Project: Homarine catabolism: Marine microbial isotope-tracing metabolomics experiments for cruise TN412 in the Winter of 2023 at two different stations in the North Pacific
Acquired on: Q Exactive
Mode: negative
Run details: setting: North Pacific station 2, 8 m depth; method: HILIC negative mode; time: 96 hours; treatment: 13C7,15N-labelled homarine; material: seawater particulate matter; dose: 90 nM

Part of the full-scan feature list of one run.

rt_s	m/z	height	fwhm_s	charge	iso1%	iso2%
193	107.060	4.9e4	32	-	-	-
194	121.040	2.8e5	38	-	-	-
194	135.030	1.5e5	7	-	-	-
194	134.059	1.0e5	66	-	-	-
194	120.019	1.0e5	7	-	-	-
194	143.035	9.7e4	13	-	-	-
194	193.073	7.2e4	51	-	-	-
194	141.055	6.1e4	20	-	-	-
194	164.057	6.1e4	14	-	-	-
194	132.039	5.9e4	11	-	-	-
194	176.094	5.5e4	14	-	-	-
194	172.051	4.9e4	45	-	-	-
195	184.007	5.0e4	12	-	-	-
196	114.935	6.1e4	6	-	-	-
197	214.109	5.1e4	17	-	-	-
198	122.035	4.0e5	7	-	-	-
198	83.043	6.5e4	11	-	-	-
198	127.003	5.0e4	13	-	-	-
199	121.029	2.9e5	42	-	-	-
199	233.103	1.9e5	19	-	-	-
199	61.017	1.9e5	13	-	-	-
200	61.001	4.1e5	98	-	-	-
200	249.970	1.3e5	155	-	-	-
200	272.019	5.1e4	17	-	-	-
201	148.070	5.5e4	31	-	-	-
201	559.815	6.2e4	24	-	-	-
203	214.081	1.6e5	10	-	-	-
203	242.105	5.8e4	21	-	-	-
206	137.046	1.3e5	7	-	-	-
206	94.004	8.1e4	61	-	-	-
206	154.061	5.5e4	27	-	-	-
206	171.138	5.3e4	10	-	-	-
206	178.073	5.2e4	24	-	-	-
206	96.019	5.1e4	28	-	-	-
207	122.035	5.1e5	17	-	-	-
207	95.024	4.9e5	36	-	-	-
207	108.019	2.8e5	16	-	-	-
207	108.039	1.9e5	10	-	-	-
207	140.046	1.0e5	33	-	-	-
207	138.030	1.0e5	16	-	-	-
207	172.070	8.9e4	7	-	-	-
207	139.062	8.3e4	11	-	-	-
207	134.054	8.2e4	42	-	-	-
207	119.048	7.6e4	17	-	-	-
207	83.043	7.6e4	17	-	-	-
207	93.028	7.3e4	57	-	-	-
207	123.030	5.8e4	15	-	-	-
207	99.055	5.6e4	29	-	-	-
207	192.089	5.5e4	19	-	-	-
207	217.073	5.3e4	11	-	-	-
207	108.032	5.3e4	52	-	-	-
207	134.046	5.0e4	7	-	-	-
207	232.084	5.0e4	16	-	-	-
207	217.084	4.8e4	17	-	-	-
209	87.008	5.3e4	14	-	-	-
210	312.012	5.9e4	71	-	-	-
210	64.005	5.2e4	10	-	-	-
211	182.012	2.7e5	28	-	-	-
211	159.030	5.8e4	21	-	-	-
211	187.081	5.4e4	23	-	-	-
212	229.084	6.7e4	15	-	-	-
212	154.087	6.3e4	80	-	-	-
212	191.057	8.0e4	30	-	-	-
212	255.100	6.1e4	66	-	-	-
212	205.073	6.0e4	35	-	-	-
212	103.029	5.9e4	60	-	-	-
212	220.084	5.1e4	15	-	-	-
213	85.040	1.0e5	22	-	-	-
213	141.066	6.3e4	34	-	-	-
213	187.098	6.2e4	23	-	-	-
213	108.044	6.1e4	38	-	-	-
213	252.100	5.5e4	35	-	-	-
213	226.110	5.2e4	34	-	-	-
213	266.116	5.0e4	31	-	-	-
214	665.780	5.2e4	4	-	-	-
215	215.094	5.2e4	15	-	-	-
217	265.130	1.0e5	14	-	-	-
217	149.071	4.9e4	27	-	-	-
218	126.952	6.3e4	12	-	-	-
219	197.083	5.3e4	48	-	-	-
220	93.033	2.6e5	343	-	-	-
220	61.027	8.8e4	46	-	-	-
220	272.019	7.4e4	11	-	-	-
220	114.935	7.1e4	27	-	-	-
220	148.070	5.8e4	5	-	-	-
220	212.017	5.5e4	14	-	-	-
220	377.983	5.1e4	24	-	-	-
221	210.059	1.6e5	21	-	-	-
221	93.019	5.9e4	5	-	-	-
221	68.024	5.5e4	16	-	-	-
222	150.030	7.6e4	66	-	-	-
222	176.094	7.0e4	19	-	-	-
223	123.067	1.6e5	9	-	-	-
223	157.086	1.6e5	21	-	-	-
223	146.046	9.8e4	5	-	-	-
223	200.057	9.0e4	11	-	-	-
223	151.070	7.7e4	17	-	-	-
223	170.047	7.5e4	16	-	-	-
223	132.019	7.1e4	43	-	-	-
223	224.094	6.9e4	51	-	-	-
223	93.019	6.8e4	5	-	-	-
223	178.062	6.8e4	23	-	-	-
223	229.084	6.1e4	8	-	-	-
223	66.017	6.0e4	12	-	-	-
223	180.077	6.0e4	49	-	-	-
223	179.093	5.9e4	16	-	-	-
223	126.030	5.6e4	35	-	-	-
223	160.070	5.6e4	21	-	-	-
223	178.073	5.2e4	6	-	-	-
223	170.996	5.5e4	58	-	-	-
223	151.039	4.8e4	9	-	-	-
224	61.017	2.1e5	9	-	-	-
224	97.003	5.4e4	24	-	-	-
224	139.062	5.0e4	10	-	-	-
225	126.904	2.5e5	10	-	-	-
225	473.283	6.7e4	7	-	-	-
225	146.024	5.4e4	16	-	-	-
225	112.998	5.3e4	14	-	-	-
227	89.013	2.7e5	4	-	-	-
227	133.991	1.7e5	14	-	-	-
227	201.124	1.4e5	24	-	-	-
227	176.082	1.1e5	24	-	-	-
227	158.035	8.2e4	26	-	-	-
227	205.073	7.2e4	14	-	-	-
227	115.039	5.4e4	13	-	-	-
227	137.054	5.1e4	12	-	-	-
227	128.034	5.1e4	11	-	-	-
227	88.039	4.9e4	23	-	-	-
228	249.977	4.0e5	454	-	-	-
228	214.081	1.6e5	190	-	-	-
228	135.970	7.7e4	27	-	-	-
228	164.002	7.2e4	17	-	-	-
228	199.062	6.8e4	4	-	-	-
228	242.105	5.1e4	20	-	-	-
229	283.265	4.0e5	406	-	-	-
229	170.072	5.1e4	6	-	-	-
230	231.135	7.7e4	41	-	-	-
231	61.017	3.3e5	17	-	-	-
234	61.002	1.4e5	6	-	-	-
234	134.046	1.1e5	17	-	-	-
234	559.815	5.6e4	16	-	-	-
234	184.007	5.4e4	47	-	-	-
235	148.062	1.2e5	50	-	-	-
235	89.023	7.2e4	18	-	-	-
235	114.935	6.9e4	14	-	-	-
236	172.051	5.3e4	7	-	-	-
236	272.019	4.9e4	23	-	-	-
241	255.233	5.4e5	423	-	-	-
241	87.044	3.6e5	306	-	-	-
241	293.177	6.2e4	21	-	-	-
242	104.024	1.9e5	5	-	-	-
242	214.081	1.4e5	37	-	-	-
242	220.084	6.2e4	12	-	-	-
244	119.048	6.0e4	19	-	-	-
244	187.098	5.8e4	19	-	-	-
244	178.073	5.6e4	11	-	-	-
244	119.043	5.3e4	6	-	-	-
244	107.060	4.8e4	9	-	-	-
244	116.927	3.2e5	53	-	-	-
244	158.035	5.0e4	21	-	-	-
245	136.990	7.5e4	14	-	-	-
245	239.140	5.6e4	50	-	-	-
245	99.008	4.9e4	28	-	-	-
250	79.029	1.5e5	11	-	-	-
250	213.074	1.4e5	7	-	-	-
250	148.923	1.2e5	14	-	-	-
250	150.921	1.1e5	12	-	-	-
250	114.935	7.1e4	9	-	-	-
250	205.073	6.3e4	15	-	-	-
250	215.094	5.1e4	12	-	-	-
250	71.013	5.1e4	7	-	-	-
250	226.073	4.8e4	17	-	-	-
251	137.035	3.8e5	36	-	-	-
251	93.045	2.5e5	34	-	-	-
251	111.019	2.2e5	22	-	-	-
251	154.061	5.5e4	21	-	-	-
252	187.108	9.7e4	27	-	-	-
253	78.918	6.5e4	7	-	-	-
253	80.916	5.3e4	26	-	-	-
255	153.055	5.6e4	24	-	-	-
255	124.059	5.4e4	43	-	-	-
255	117.928	5.6e4	51	-	-	-
256	193.073	1.0e5	21	-	-	-
256	229.084	8.3e4	12	-	-	-
256	242.105	5.6e4	16	-	-	-
256	223.073	5.4e4	16	-	-	-
256	158.055	5.0e4	40	-	-	-
256	149.054	4.8e4	19	-	-	-
257	116.927	3.1e5	92	-	-	-
260	84.008	1.0e5	24	-	-	-
260	187.081	6.1e4	93	-	-	-
260	126.030	5.2e4	18	-	-	-
261	64.018	6.2e4	11	-	-	-
261	164.057	5.8e4	41	-	-	-
261	115.014	5.4e4	7	-	-	-
262	143.070	9.2e4	55	-	-	-
262	272.019	7.3e4	10	-	-	-
263	64.005	5.2e4	8	-	-	-
265	170.996	5.3e4	27	-	-	-
266	122.024	3.8e5	39	-	-	-
